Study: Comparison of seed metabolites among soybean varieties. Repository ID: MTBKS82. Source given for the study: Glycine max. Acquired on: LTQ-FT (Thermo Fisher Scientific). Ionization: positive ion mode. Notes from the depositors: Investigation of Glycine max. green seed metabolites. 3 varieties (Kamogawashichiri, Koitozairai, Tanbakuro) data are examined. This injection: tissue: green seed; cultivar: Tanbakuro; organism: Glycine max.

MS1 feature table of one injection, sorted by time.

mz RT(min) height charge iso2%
504.105 21.23 1.2e4 1 -
1035.240 21.26 3.4e4 1 -
235.180 21.26 1.3e4 - -
533.129 21.30 5.7e4 - -
534.133 21.30 3.5e4 1 -
533.110 21.30 1.2e4 1 -
533.091 21.30 8.1e3 - -
533.141 21.30 8.0e3 1 31
667.298 21.45 1.6e4 - -
1139.654 21.49 7.7e3 - -
503.191 21.58 1.3e4 - -
235.180 21.58 1.3e4 1 -
450.227 21.62 3.2e4 1 -
534.248 21.62 7.7e3 - -
789.281 21.65 2.9e4 1 -
433.113 21.65 2.7e4 1 -
521.130 21.69 8.7e3 - -
811.419 21.82 7.1e3 - -
380.032 21.91 7.9e3 - -
460.211 21.99 1.1e4 1 -
639.156 22.08 6.0e3 1 -
435.129 22.21 5.6e3 - -
1107.561 22.25 1.1e4 - -
609.145 22.30 1.0e4 - -
1137.571 22.34 4.1e4 1 21
1137.533 22.34 7.4e3 - -
365.196 22.48 9.2e3 - -
572.235 22.48 7.9e3 - -
555.208 22.48 5.9e3 - -
1121.573 22.52 1.3e4 - -
380.032 22.69 9.7e3 - -
862.465 22.78 8.1e4 - -
440.249 22.78 7.4e4 1 -
656.182 22.78 2.7e4 1 -
1078.400 22.78 2.4e4 - -
423.223 22.78 2.1e4 - -
639.156 22.78 2.0e4 1 -
1119.727 22.78 1.5e4 1 -
433.098 22.78 1.3e4 - -
657.166 22.78 6.7e3 - -
440.257 22.82 9.9e3 - -
860.384 22.86 1.8e4 - -
860.585 22.86 1.6e4 - -
860.784 22.86 9.0e3 - -
860.184 22.86 9.0e3 - -
775.941 22.90 6.2e4 1 -
775.741 22.90 5.3e4 1 -
776.141 22.90 4.6e4 - -
969.674 22.90 3.8e4 1 -
776.341 22.90 3.6e4 - -
969.424 22.90 3.3e4 2 -
775.540 22.90 2.7e4 1 -
1107.561 22.90 2.3e4 1 -
970.175 22.90 1.9e4 - -
969.173 22.90 1.7e4 - -
1223.572 22.90 9.6e3 - -
776.166 22.90 6.6e3 - -
609.145 23.00 2.0e4 1 -
626.172 23.00 1.4e4 1 -
235.180 23.04 1.5e4 - -
1127.252 23.04 1.2e4 1 30
519.113 23.07 3.3e5 1 4
1037.219 23.07 5.1e4 1 16
519.095 23.07 4.2e4 1 -
259.553 23.07 1.5e4 2 -
259.555 23.07 9.8e3 2 -
259.557 23.07 9.5e3 - -
520.128 23.07 8.2e3 - -
762.392 23.13 2.3e4 1 -
235.181 23.17 1.2e4 - -
656.182 23.25 8.7e3 - -
1091.564 23.25 7.5e3 1 -
596.160 23.29 1.5e4 1 -
579.135 23.29 1.1e4 - -
580.139 23.29 7.2e3 - -
403.087 23.29 5.9e3 - -
596.168 23.29 5.8e3 - -
521.130 23.33 3.7e4 - -
613.213 23.33 6.6e3 - -
624.307 23.38 5.1e4 2 -
1247.609 23.38 3.8e4 1 37
743.350 23.42 3.9e4 1 -
743.370 23.42 6.1e3 - -
798.358 23.47 8.3e3 - -
798.757 23.47 7.3e3 - -
997.946 23.47 7.2e3 2 -
462.227 23.47 5.9e3 1 -
1261.588 23.47 5.8e3 - -
235.180 23.51 1.3e4 - -
1251.640 23.51 1.2e4 - -
798.558 23.51 1.0e4 - -
626.172 23.51 6.8e3 - -
478.228 23.59 3.5e4 1 -
938.423 23.59 1.6e4 - -
443.191 23.59 8.5e3 - -
478.213 23.59 5.8e3 - -
1217.597 23.63 1.2e4 - -
519.244 23.63 7.8e3 - -
521.130 23.67 2.8e4 - -
1245.594 23.76 4.8e4 1 30
623.300 23.76 3.0e4 2 -
380.032 23.76 9.2e3 - -
577.156 23.76 7.6e3 - -
1107.562 23.81 7.4e3 1 -
667.307 23.85 9.7e3 2 -
848.392 23.89 4.5e4 1 -
605.208 23.89 2.0e4 - -
831.366 23.89 6.9e3 - -
848.344 23.89 6.1e3 - -
1337.640 23.98 4.3e4 1 29
945.507 23.98 2.0e4 1 -
943.528 23.98 1.5e4 1 -
1215.582 23.98 1.3e4 1 38
1337.519 23.98 7.2e3 1 -
1331.593 24.16 8.3e3 1 -
829.350 24.16 7.2e3 1 -
773.549 24.16 7.0e3 - -
1353.636 24.21 1.1e4 1 -
773.348 24.21 6.0e3 - -
666.300 24.25 2.6e4 2 -
1307.631 24.29 1.5e4 1 -
479.119 24.34 3.4e4 1 -
1187.551 24.38 6.1e3 - -
235.180 24.42 1.3e4 - -
537.125 24.51 6.0e3 - -
524.141 24.81 6.2e3 - -
1091.565 24.94 3.1e4 1 21
505.134 24.94 1.3e4 - -
506.138 24.94 8.5e3 - -
645.313 25.08 1.2e4 2 -
1289.619 25.08 9.2e3 1 -
235.180 25.12 1.3e4 1 -
1191.581 25.30 9.4e3 - -
1075.570 25.39 2.4e4 1 22
625.296 25.47 6.2e3 - -
517.135 25.60 1.6e4 - -
1395.648 25.60 1.4e4 1 36
1107.561 25.60 8.1e3 1 24
698.325 25.60 6.2e3 2 -
380.032 25.69 9.4e3 - -
235.180 25.83 1.4e4 - -
727.329 25.87 1.1e5 2 -
727.346 25.87 1.6e4 2 -
735.842 25.87 6.6e3 - -
1161.571 25.92 6.4e3 1 -
1453.654 25.92 5.9e3 1 -
698.325 26.06 3.0e4 2 -
1395.646 26.06 1.7e4 1 -
975.518 26.11 1.3e4 1 -
719.331 26.16 3.5e4 2 -
929.511 26.16 9.6e3 1 -
1107.518 26.20 1.3e4 1 -
666.318 26.25 1.3e4 2 -
1140.657 26.34 5.5e3 1 -
1379.651 26.39 7.2e3 1 -
265.143 26.43 2.2e4 - -
235.180 26.43 1.2e4 1 -
380.032 26.43 7.7e3 - -
690.327 26.43 6.8e3 2 -
546.306 26.43 6.6e3 - -
811.419 26.48 7.6e3 - -
188.201 26.56 6.3e3 - -
1231.613 26.60 2.8e4 1 23
616.310 26.60 1.7e4 2 -
975.518 26.69 8.6e3 1 -
1233.592 26.83 1.1e4 1 25
646.302 26.87 1.5e4 2 -
380.032 26.96 1.1e4 - -
1317.616 27.06 2.1e4 1 25
659.310 27.06 2.1e4 2 -
1233.592 27.33 2.6e4 1 23
1085.555 27.33 2.3e4 1 24
617.300 27.33 1.7e4 2 -
813.464 27.33 5.8e3 - -
235.180 27.38 1.4e4 1 -
235.182 27.47 1.0e4 1 -
569.165 27.47 7.7e3 - -
727.845 27.60 6.1e3 - -
1437.598 27.65 9.0e3 1 34
1438.099 27.65 7.8e3 2 -
719.296 27.65 7.3e3 2 -
1107.561 27.65 6.6e3 1 -
1438.244 27.65 6.6e3 2 -
1437.660 27.69 6.5e4 1 31
1438.162 27.69 5.4e4 2 -
975.518 27.69 2.1e4 1 23
1437.741 27.69 9.1e3 1 25
1437.806 27.69 9.1e3 2 -
719.331 27.73 4.5e4 2 -
1055.544 27.96 6.0e3 - -
1421.663 28.06 4.9e4 1 37
1422.165 28.06 3.7e4 2 -
711.334 28.06 3.1e4 2 -
959.523 28.06 1.3e4 1 32
1421.600 28.06 7.4e3 1 -
1430.680 28.06 7.0e3 1 -
1415.659 28.11 5.9e3 - -
1252.601 28.17 7.2e3 2 -
1083.539 28.21 2.8e4 1 21
687.323 28.43 4.0e4 2 -
1373.641 28.43 1.7e4 1 30
235.180 28.43 1.5e4 - -
609.281 28.53 3.4e4 - -
380.032 28.53 1.0e4 - -
1140.657 28.53 5.6e3 1 -
625.276 28.66 7.2e3 - -
810.416 28.70 1.8e4 - -
696.328 28.70 6.0e3 2 -
1087.571 28.79 2.6e4 1 19
1053.529 28.79 7.5e3 1 -
1087.538 28.79 5.6e3 1 -
1083.540 28.88 1.3e4 1 23
1029.528 28.92 8.4e3 - -
1139.654 28.92 8.1e3 - -
686.315 29.01 6.9e3 - -
1275.603 29.19 9.7e4 1 24
1276.105 29.19 6.5e4 2 -
813.464 29.19 1.7e4 1 -
1275.996 29.19 8.2e3 2 -
1275.383 29.19 7.3e3 3 -
1284.118 29.19 7.3e3 2 -
1278.613 29.19 7.3e3 - -
945.507 29.19 6.7e3 1 -
1276.385 29.19 6.4e3 - -
1276.536 29.19 5.6e3 - -
638.305 29.23 2.7e4 2 -
235.180 29.33 1.4e4 - -
1140.657 29.42 5.8e3 - -
1061.554 29.64 8.7e3 - -
1245.593 29.68 3.8e4 1 30
1246.096 29.68 1.5e4 2 -
623.300 29.68 1.1e4 2 -
783.454 29.68 8.7e3 1 -
235.180 29.73 1.4e4 - -
959.522 29.82 3.3e4 1 29
941.512 29.86 5.6e3 - -
1073.555 30.13 2.2e4 1 26
1045.558 30.17 8.2e4 1 23
1045.487 30.17 1.2e4 1 22
235.180 30.51 1.7e4 - -
943.526 30.54 2.0e5 1 19
943.468 30.54 2.6e4 1 19
471.757 30.54 1.1e4 2 -
471.749 30.54 1.1e4 2 -
380.032 30.58 9.8e3 - -
235.181 30.62 1.3e4 - -
1139.654 30.79 1.2e4 1 27
610.284 30.83 8.1e3 - -
810.917 30.92 1.5e4 - -
235.181 31.01 1.3e4 1 -
1045.559 31.01 9.1e3 1 25
380.032 31.09 9.1e3 - -
1043.543 31.14 6.8e3 1 -
1015.548 31.18 1.8e4 1 14
1029.528 31.23 2.4e4 1 -
235.181 31.23 1.2e4 - -
927.497 31.40 7.4e3 - -
380.032 31.49 8.5e3 - -
913.517 31.53 4.6e4 1 10
235.181 31.53 1.4e4 - -
899.501 31.57 1.0e4 1 -
269.080 31.60 1.3e5 1 3
269.071 31.60 1.8e4 1 -
877.355 31.60 1.7e4 1 13
134.539 31.60 6.9e3 - -
537.155 31.64 7.3e4 1 5
269.075 31.64 2.7e4 1 7
269.084 31.64 2.0e4 1 21
269.073 31.64 1.6e4 1 -
646.110 31.64 1.3e4 1 29
537.166 31.64 1.1e4 1 34
134.539 31.64 8.2e3 - -
270.087 31.64 6.4e3 - -
644.112 31.64 6.3e3 1 -
269.077 31.67 2.5e4 1 7
537.135 31.67 1.1e4 1 -
269.086 31.67 1.1e4 - -
1029.529 31.67 7.9e3 1 -
269.088 31.67 7.0e3 - -
1123.677 31.71 8.0e3 1 21
134.539 31.71 6.4e3 - -
270.079 31.71 6.0e3 1 -
1061.555 31.90 7.4e3 1 -
941.511 31.94 3.0e4 1 16
1085.554 32.02 1.4e5 1 25
542.768 32.02 9.4e3 2 -
1086.480 32.02 8.8e3 1 -
542.758 32.02 6.8e3 2 -
797.468 32.05 4.5e4 1 7
380.032 32.05 1.0e4 - -
1087.531 32.05 6.9e3 - -
235.180 32.09 1.6e4 - -
235.181 32.17 1.6e4 - -
714.552 32.26 1.7e4 1 -
1140.657 32.30 5.6e3 - -
1117.581 32.39 2.1e4 1 21
1070.061 32.56 2.2e4 1 -
235.180 32.64 1.3e4 - -
1055.544 32.64 1.0e4 1 -
1101.697 32.68 2.0e4 - -
1070.412 32.71 1.5e4 1 -
1069.557 32.75 3.4e5 1 19
1070.451 32.75 1.6e4 1 12
534.762 32.75 1.4e4 2 -
534.783 32.75 1.0e4 2 -
923.500 32.78 5.3e4 1 17
1069.626 32.78 3.9e4 1 15
1069.593 32.78 3.9e4 1 -
1069.510 32.78 3.1e4 1 -
1069.690 32.78 9.3e3 1 26
534.771 32.78 8.6e3 2 -
923.533 32.78 7.1e3 1 -
1070.660 32.78 6.5e3 - -
1069.448 32.85 2.7e4 - -
1069.408 32.85 2.5e4 - -
1072.568 32.85 2.0e4 1 -
376.038 32.88 2.1e4 - -
1102.701 32.88 1.4e4 1 -
1069.346 32.88 6.3e3 - -
1085.554 32.99 9.1e3 1 -
1055.544 33.07 5.6e3 1 -
911.502 33.11 8.1e3 1 -
1357.646 33.15 6.8e3 1 24
679.326 33.15 6.6e3 2 -
595.288 33.24 6.0e3 - -
316.284 33.33 1.5e4 1 -
316.286 33.33 5.6e3 - -
1155.560 33.37 3.1e4 1 23
1139.654 33.49 7.2e3 1 31
235.180 33.54 1.6e4 - -
677.374 33.72 3.0e4 1 -
376.038 33.72 2.2e4 - -
694.401 33.72 1.7e4 1 -
380.032 33.72 1.2e4 - -
497.311 33.72 6.5e3 - -
1039.547 33.76 1.1e5 1 20
893.490 33.76 2.4e4 1 -
659.364 33.76 1.5e4 1 -
1039.443 33.76 1.5e4 1 19
1039.404 33.76 1.5e4 1 18
404.207 33.76 7.4e3 - -
743.437 33.76 6.6e3 1 -
761.448 33.76 6.5e3 1 -
519.757 33.76 6.3e3 2 -
1040.049 33.81 3.8e4 2 -
1039.477 33.81 1.6e4 1 17
1039.613 33.81 1.3e4 1 23
1039.575 33.85 1.4e4 1 -
249.206 33.85 5.8e3 - -
810.917 34.07 1.3e4 - -
1139.654 34.12 9.2e3 - -
235.181 34.20 1.4e4 - -
1115.565 34.20 7.4e3 1 -
810.415 34.29 1.7e4 1 -
694.401 34.46 1.3e4 1 -
677.374 34.46 8.2e3 - -
1140.657 34.46 6.5e3 - -
378.035 34.64 2.0e4 - -
923.501 34.67 6.0e5 1 17
923.529 34.67 8.6e4 1 12
461.744 34.67 2.8e4 2 -
461.752 34.67 2.8e4 2 -
461.737 34.67 2.6e4 2 -
461.766 34.67 1.3e4 2 -
307.835 34.67 8.4e3 3 -
925.481 34.67 7.3e3 1 -
307.838 34.67 6.6e3 3 -
1384.747 34.67 5.8e3 2 -
461.760 34.67 5.8e3 2 -
1009.502 34.80 7.2e3 1 -
376.038 34.88 1.7e4 - -
716.559 34.96 6.2e3 - -
235.180 35.04 1.5e4 - -
476.277 35.08 1.5e4 1 -
893.490 35.41 1.9e5 1 14
893.992 35.41 3.6e4 1 -
894.523 35.41 1.1e4 1 -
446.739 35.41 8.6e3 2 -
910.517 35.41 7.1e3 1 -
893.469 35.45 2.1e4 1 9
235.180 35.45 1.6e4 - -
446.733 35.45 6.8e3 2 -
597.304 35.61 7.2e3 - -
476.277 35.72 1.1e4 1 -
380.032 35.72 1.1e4 - -
696.417 35.92 9.3e3 1 -
714.552 35.95 4.0e4 1 2
679.391 35.95 7.4e3 1 -
714.519 36.03 6.4e3 - -
235.181 36.33 1.5e4 - -
235.180 36.44 1.8e4 - -
235.181 36.85 1.7e4 - -
235.181 37.10 1.8e4 - -
235.180 37.17 1.7e4 - -
1139.653 37.21 1.2e4 - -
610.284 37.21 8.3e3 - -
518.335 37.24 9.1e3 1 31
518.324 37.27 8.2e4 1 3
235.181 37.37 1.5e4 - -
609.281 37.52 3.1e4 - -
